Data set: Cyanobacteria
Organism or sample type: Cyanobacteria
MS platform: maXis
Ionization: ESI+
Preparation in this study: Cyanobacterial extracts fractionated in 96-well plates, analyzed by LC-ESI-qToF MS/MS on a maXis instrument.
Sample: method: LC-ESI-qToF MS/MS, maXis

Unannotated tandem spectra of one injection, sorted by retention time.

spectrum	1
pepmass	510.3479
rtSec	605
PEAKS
122.0591; 607
184.8841; 664
212.9603; 759
218.1029; 721
226.9443; 1252
233.1231; 854
257.2437; 1215
306.8963; 1461
308.8904; 512
329.2411; 645
371.1557; 797
381.4175; 759
413.2477; 474
442.8712; 493
447.8035; 683
467.3226; 759
471.8036; 816
499.8685; 1044
508.3492; 626
508.5774; 6792
510.3418; 10000

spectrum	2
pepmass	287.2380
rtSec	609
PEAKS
98.1125; 3830
109.1032; 4258
122.0696; 5534
129.0721; 5000
131.0901; 7769
157.1006; 4044
206.9672; 4044
212.1561; 3723
263.8774; 4044
268.3058; 5428
269.2256; 4364
272.0943; 3723
285.2942; 4044
287.2378; 10000

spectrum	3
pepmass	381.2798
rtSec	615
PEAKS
147.9408; 375
175.9583; 403
218.9561; 432
235.1728; 366
252.8794; 385
283.8811; 394
297.1307; 347
297.9856; 582
306.2535; 338
314.8323; 394
315.1997; 403
317.1674; 356
330.3311; 356
332.8136; 422
358.9870; 554
378.0200; 338
378.2523; 356
378.3297; 432
379.2796; 1022
381.2769; 10000

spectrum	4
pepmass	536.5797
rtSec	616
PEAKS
158.0227; 409
166.0893; 485
226.9460; 438
295.0689; 409
362.9196; 457
495.2982; 10000
496.3002; 4453
496.3628; 542
497.3028; 942
514.9725; 409
536.5862; 1151

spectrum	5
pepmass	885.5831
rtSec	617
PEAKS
413.2655; 2561
414.2678; 1026
494.5630; 663
495.2996; 10000
496.3020; 2449
885.5797; 611

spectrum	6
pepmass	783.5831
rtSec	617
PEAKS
199.8963; 706
242.9301; 519
253.1959; 576
276.0022; 648
281.1729; 692
301.1402; 547
306.8945; 591
308.8922; 663
310.1387; 605
310.2824; 547
320.8678; 692
347.2471; 519
362.9243; 836
378.2636; 591
382.2690; 547
393.2959; 10000
394.2219; 562
394.3026; 2162
395.2998; 1225
411.2563; 533
413.2676; 6616
414.2700; 1874
414.9942; 591
415.2578; 922
430.9138; 1038
444.2680; 519
471.7860; 562
494.5293; 533
529.3985; 533
541.4785; 648
566.8904; 634
576.7661; 634
646.8604; 576
659.5007; 591
770.8784; 620
781.5273; 1038

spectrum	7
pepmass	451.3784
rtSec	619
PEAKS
373.1475; 329
413.2661; 8066
414.2687; 1675
451.3742; 10000

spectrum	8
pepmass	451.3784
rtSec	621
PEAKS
122.0630; 92
139.1426; 90
156.1366; 82
158.9621; 73
174.9036; 88
188.9874; 102
202.0009; 77
226.2516; 100
226.9467; 75
241.2392; 75
244.9132; 88
260.0248; 79
281.9057; 94
284.8205; 73
301.1371; 88
306.8908; 94
331.3588; 77
355.2679; 86
365.2052; 88
366.7625; 73
371.1628; 128
378.7474; 73
384.3768; 102
385.1769; 77
413.2648; 1031
414.2665; 255
429.4917; 109
436.3827; 82
447.8786; 84
448.2536; 90
449.0799; 75
449.1956; 142
449.2663; 130
449.3295; 188
449.4216; 98
451.3756; 10000

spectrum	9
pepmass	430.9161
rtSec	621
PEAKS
44.9802; 552
109.1007; 5669
110.1034; 524
122.0581; 635
123.1163; 635
127.1110; 2358
128.1163; 607
135.0525; 524
139.1097; 593
158.9639; 1434
159.9775; 621
177.9570; 538
184.8893; 538
209.1174; 565
226.0601; 524
226.9489; 10000
235.1114; 510
252.8854; 510
267.2684; 621
268.2602; 510
271.0907; 538
285.2271; 607
294.9337; 814
347.3582; 524
360.3237; 565
362.9272; 1476
391.3185; 538
393.3712; 4207
394.3807; 1807
395.3832; 593
411.3834; 1835
412.3844; 855
428.3013; 759
428.3952; 607
429.2411; 1945
429.2961; 800

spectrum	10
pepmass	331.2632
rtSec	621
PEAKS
105.0645; 895
120.0898; 577
121.1018; 592
151.1485; 607
165.1618; 652
175.1169; 577
199.1539; 834
259.2039; 607
270.2262; 562
309.8932; 637
328.7481; 546
329.1416; 652
329.2460; 880
331.2609; 10000

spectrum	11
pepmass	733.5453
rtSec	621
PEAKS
147.0800; 903
226.9478; 2311
227.9680; 1071
294.9420; 778
332.2833; 798
352.8399; 1050
354.2208; 924
430.9114; 1177
442.8677; 735
444.8552; 924
451.3730; 798
498.8970; 630
525.9326; 756
526.8393; 1050
566.8826; 693
593.8494; 819
634.2216; 819
649.9413; 819
663.8263; 778
675.3006; 756
733.5422; 10000

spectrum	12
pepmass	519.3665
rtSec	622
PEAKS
143.0695; 2484
223.0626; 2671
244.9381; 2546
245.2279; 2299
251.1602; 2174
256.2579; 3105
270.3135; 4783
305.1183; 2112
320.8818; 2174
331.2682; 2981
361.1922; 3975
376.2724; 2795
430.6928; 2236
451.3777; 10000
452.3906; 1925
453.8925; 2361
454.3336; 2236
456.3254; 2361
473.3148; 2236
477.3354; 2422
502.3495; 2174
516.5077; 3044
517.3328; 2050
517.5417; 2546
519.3639; 1863

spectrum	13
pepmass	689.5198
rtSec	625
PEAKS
48.0146; 853
172.1118; 768
219.0917; 746
226.9493; 704
281.0013; 853
286.3076; 895
302.1782; 1194
310.2126; 853
320.8575; 768
326.8353; 831
328.8895; 768
331.1746; 874
358.8062; 768
416.8781; 810
420.8864; 1578
485.7920; 1024
488.8752; 959
492.8362; 746
552.0153; 789
556.7672; 895
685.4296; 2708
686.4475; 1642
687.4160; 704
689.5143; 10000

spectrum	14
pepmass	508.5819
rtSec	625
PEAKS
97.1001; 502
179.1062; 502
200.9476; 526
221.1115; 444
226.9528; 1483
227.1962; 444
256.2585; 467
263.0962; 502
290.8009; 491
291.1574; 643
296.3287; 456
301.1654; 491
303.8864; 537
306.8987; 911
336.1956; 526
353.8097; 561
364.3811; 514
366.9082; 491
374.8731; 467
413.2628; 911
413.3123; 456
427.2733; 467
437.1282; 456
439.1488; 444
440.2510; 514
446.8525; 491
451.7970; 467
463.0645; 444
465.2471; 456
474.3408; 456
504.8429; 537
505.3323; 1344
505.5183; 631
506.3484; 689
506.5616; 1180
508.5813; 10000

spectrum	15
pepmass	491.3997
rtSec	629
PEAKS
109.1054; 5376
184.8936; 4517
198.1890; 5054
220.8804; 4731
226.9519; 4517
242.2977; 4624
247.8249; 3765
256.2612; 4624
265.2665; 5591
271.3268; 4731
277.1773; 4087
288.9221; 3765
290.8106; 4624
378.8716; 4194
414.2688; 3872
424.9093; 3765
452.1687; 4517
477.3227; 4517
488.2511; 4302
488.3274; 4087
488.8228; 3979
489.3069; 10000
489.5141; 4302
489.7916; 3765
491.3998; 9355

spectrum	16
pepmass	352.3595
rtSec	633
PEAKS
100.0800; 490
158.9620; 549
164.9523; 392
165.1594; 421
199.9554; 432
216.9198; 461
226.2189; 471
264.8323; 510
269.9222; 373
270.2722; 363
274.1404; 392
288.1524; 569
295.8967; 343
304.2570; 363
305.1989; 353
314.1928; 304
315.1853; 343
349.1940; 402
349.2379; 480
350.2019; 265
350.2709; 647
350.3345; 343
352.3577; 10000

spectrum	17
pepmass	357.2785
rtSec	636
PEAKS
83.0929; 334
100.0781; 411
100.0921; 385
158.9649; 377
216.9230; 317
226.9492; 257
237.8849; 428
259.0282; 342
272.8669; 308
286.3177; 300
314.1875; 942
315.1963; 342
316.1867; 265
331.9140; 325
338.3427; 967
341.3093; 308
354.3226; 368
354.3564; 351
354.3840; 368
355.2768; 1335
357.2761; 10000

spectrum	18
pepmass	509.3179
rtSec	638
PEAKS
109.0992; 125
158.9634; 142
167.1067; 111
184.8896; 128
226.9521; 392
239.9553; 114
252.9681; 117
262.9153; 134
266.8542; 134
284.2890; 114
303.9040; 125
306.8975; 264
308.8984; 119
312.3863; 128
319.8635; 114
371.1611; 125
382.2693; 125
383.0130; 114
414.7798; 125
428.4866; 136
439.8119; 128
440.3004; 117
450.5116; 128
451.3738; 119
459.0598; 119
476.7971; 128
479.3690; 114
489.8141; 119
492.5392; 142
498.7079; 117
499.4326; 154
502.3012; 125
506.5092; 199
506.5514; 219
507.2853; 122
509.3161; 10000

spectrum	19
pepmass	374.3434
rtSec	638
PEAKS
119.0844; 792
133.0850; 1069
150.0910; 2595
151.0900; 753
158.9624; 812
173.1395; 732
210.0831; 753
218.9208; 732
226.9487; 693
239.9337; 911
287.2344; 891
313.2065; 732
334.9777; 891
337.0024; 832
372.1765; 812
374.3405; 10000

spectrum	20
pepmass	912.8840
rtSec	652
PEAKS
224.2086; 970
226.9500; 2413
242.2821; 905
254.8865; 797
296.9519; 1056
308.8495; 862
312.3365; 797
313.2095; 1056
336.9215; 776
363.1884; 991
404.8274; 797
406.8683; 797
426.1448; 797
430.9068; 2091
431.9221; 797
436.1790; 1142
438.5140; 754
439.4982; 797
441.2942; 884
445.3213; 970
471.7770; 797
477.2924; 948
493.5469; 819
494.5645; 10000
495.5634; 4031
496.5724; 1272
505.2354; 1013
535.2714; 840
537.2164; 970
641.1323; 927
682.5246; 927
704.8710; 927
777.7231; 970
780.4008; 840
795.7265; 840
804.7292; 1035

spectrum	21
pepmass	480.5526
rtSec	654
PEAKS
107.9710; 307
139.1050; 300
161.0996; 387
228.2738; 341
229.2823; 274
242.2838; 294
256.3021; 327
284.8036; 234
315.1655; 287
342.0149; 287
375.1920; 267
441.2983; 3564
442.2947; 814
443.2970; 220
443.7552; 234
450.7430; 320
465.3360; 234
480.5502; 10000

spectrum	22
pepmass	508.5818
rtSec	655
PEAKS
98.1026; 779
158.9620; 627
166.0839; 729
184.8838; 847
214.2194; 593
226.9496; 1339
256.2673; 1000
256.2987; 695
282.3067; 644
284.3033; 1051
306.2181; 695
306.9027; 576
328.8599; 678
371.1550; 814
371.3238; 593
372.9325; 729
420.3304; 695
425.4506; 661
439.1511; 407
441.2963; 3374
442.2976; 932
443.3119; 746
444.4102; 627
463.0633; 746
464.5136; 576
468.2816; 661
471.7958; 1051
492.5528; 593
505.5060; 1102
506.3210; 712
506.5212; 1068
506.5633; 1085
508.5781; 10000

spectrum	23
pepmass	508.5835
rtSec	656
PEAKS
167.0700; 511
190.8988; 497
226.9480; 760
239.9235; 497
243.9511; 594
256.2718; 387
256.2947; 552
270.3205; 552
284.2893; 497
288.2292; 718
291.1527; 704
292.8634; 539
294.9277; 511
306.8958; 525
346.7937; 497
363.7870; 525
370.3610; 497
385.8914; 497
406.7911; 497
441.2964; 4434
442.2960; 1063
505.3492; 525
505.8069; 746
506.4025; 608
506.4562; 552
506.5688; 815
508.5788; 10000

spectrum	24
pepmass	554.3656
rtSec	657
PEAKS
131.0875; 622
151.8880; 622
156.9805; 573
158.9672; 720
159.0797; 720
188.9049; 786
216.9298; 835
219.0996; 589
226.9493; 1179
242.9325; 605
261.2002; 933
279.1648; 573
280.8900; 687
286.8320; 655
288.3002; 671
305.1805; 720
311.2955; 818
337.8529; 671
340.3572; 1211
342.1823; 1113
345.1611; 720
352.9026; 622
365.6990; 573
422.7773; 622
442.2943; 605
461.3636; 704
470.0612; 622
483.3496; 573
514.9977; 655
520.5864; 573
543.3727; 720
551.4373; 704
551.6325; 1113
552.4994; 753
552.6049; 1097
554.3597; 10000

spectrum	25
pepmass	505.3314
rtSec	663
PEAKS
76.9303; 3364
135.0759; 3557
174.1305; 3557
184.8844; 2788
186.9054; 3462
226.9515; 4905
235.9115; 3557
252.8726; 3943
256.2626; 2788
270.9693; 4326
280.8072; 4326
284.3369; 3557
286.3069; 4424
297.1747; 4231
302.9772; 3462
320.8612; 10000
321.8588; 2981
322.8778; 4231
336.6547; 4038
370.3234; 3655
371.1588; 3557
377.8646; 3845
384.3337; 3750
390.2835; 3557
429.3719; 3750
441.2903; 3269
456.8434; 3174
501.5065; 3845
502.3825; 3269

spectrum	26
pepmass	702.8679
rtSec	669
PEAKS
156.9810; 890
158.9632; 3071
159.9625; 763
200.9529; 890
226.9526; 10000
227.9536; 995
228.9530; 1483
253.0438; 805
271.9698; 932
289.1702; 742
294.9400; 932
305.1327; 847
323.2072; 805
334.8134; 847
353.0794; 784
362.9250; 2013
364.9254; 1631
419.3131; 890
429.9210; 763
430.9107; 5381
431.9109; 742
459.3323; 763
467.3479; 869
498.9035; 1123
499.8859; 1102
510.3979; 1080
555.4053; 953
566.8688; 1653
568.9820; 763
634.8617; 784
635.8804; 763
685.4138; 1165
685.7109; 784
699.7392; 1017
700.4692; 953
700.5186; 826

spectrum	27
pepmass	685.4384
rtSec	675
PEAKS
165.1237; 406
215.1413; 376
226.1579; 903
226.9507; 1625
242.9256; 589
260.1760; 447
301.2100; 416
327.1878; 416
331.2541; 406
362.9249; 721
367.7890; 376
379.8991; 396
405.8377; 396
429.1829; 426
442.8012; 386
447.8965; 660
447.9929; 467
459.2473; 386
459.3241; 386
494.5665; 396
550.7624; 457
552.3704; 436
577.6079; 426
586.4670; 386
598.9099; 436
608.1413; 426
612.4337; 396
615.1407; 396
615.4758; 396
664.6376; 386
678.2527; 386
682.5814; 406
683.4188; 416
683.7263; 579
683.9144; 396
685.4370; 10000

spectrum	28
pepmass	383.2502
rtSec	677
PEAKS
91.9358; 447
100.0739; 459
114.0900; 595
130.9647; 471
147.0220; 434
153.0162; 434
161.0137; 496
175.0535; 484
190.0421; 558
191.0574; 521
201.9583; 496
205.0865; 894
207.0788; 583
213.9776; 521
217.1009; 496
231.1123; 633
244.0914; 521
245.1249; 894
252.8821; 434
256.2609; 521
275.1632; 819
284.1455; 695
315.0825; 521
315.2106; 2271
316.2160; 918
317.2083; 769
338.3256; 546
341.9301; 447
342.2201; 10000
343.2245; 1389
344.2182; 4802
344.2859; 558
366.8119; 595
380.4082; 571
381.2252; 471
381.2962; 720

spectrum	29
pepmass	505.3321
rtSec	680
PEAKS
184.8889; 10000
219.1822; 4599
219.9578; 4201
226.9475; 4900
237.0590; 3499
242.2816; 3800
252.8786; 4201
263.0676; 7998
268.9585; 3601
270.3186; 3200
318.0992; 3499
320.8637; 3700
369.8849; 3800
370.3267; 4500
374.3400; 3800
388.8478; 3800
438.1548; 3700
441.2850; 3800
456.8604; 4500
460.9364; 3601
468.2852; 3601
488.3265; 3800
489.3421; 3499
490.3234; 4099
502.3511; 3800
502.5024; 3800
503.3683; 2400
503.5447; 3499
503.8306; 4801
505.3277; 8197

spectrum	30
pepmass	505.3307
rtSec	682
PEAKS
158.9588; 5918
184.8918; 6759
196.0287; 5492
216.9212; 4790
217.1569; 6056
256.2530; 3521
263.0646; 6056
264.0744; 5492
270.3143; 6902
297.1825; 10000
297.2123; 8451
301.1886; 5918
320.8611; 5492
341.1980; 5636
368.8653; 5072
368.8921; 5072
390.1929; 5636
417.3322; 6902
437.2058; 5918
438.7803; 5210
461.1889; 4928
463.2129; 7605
469.3587; 8031
488.3294; 5636
502.3444; 6482
502.5141; 5072
503.3263; 5636
503.4223; 4928
503.4949; 4367
503.8165; 9436
505.3373; 4085
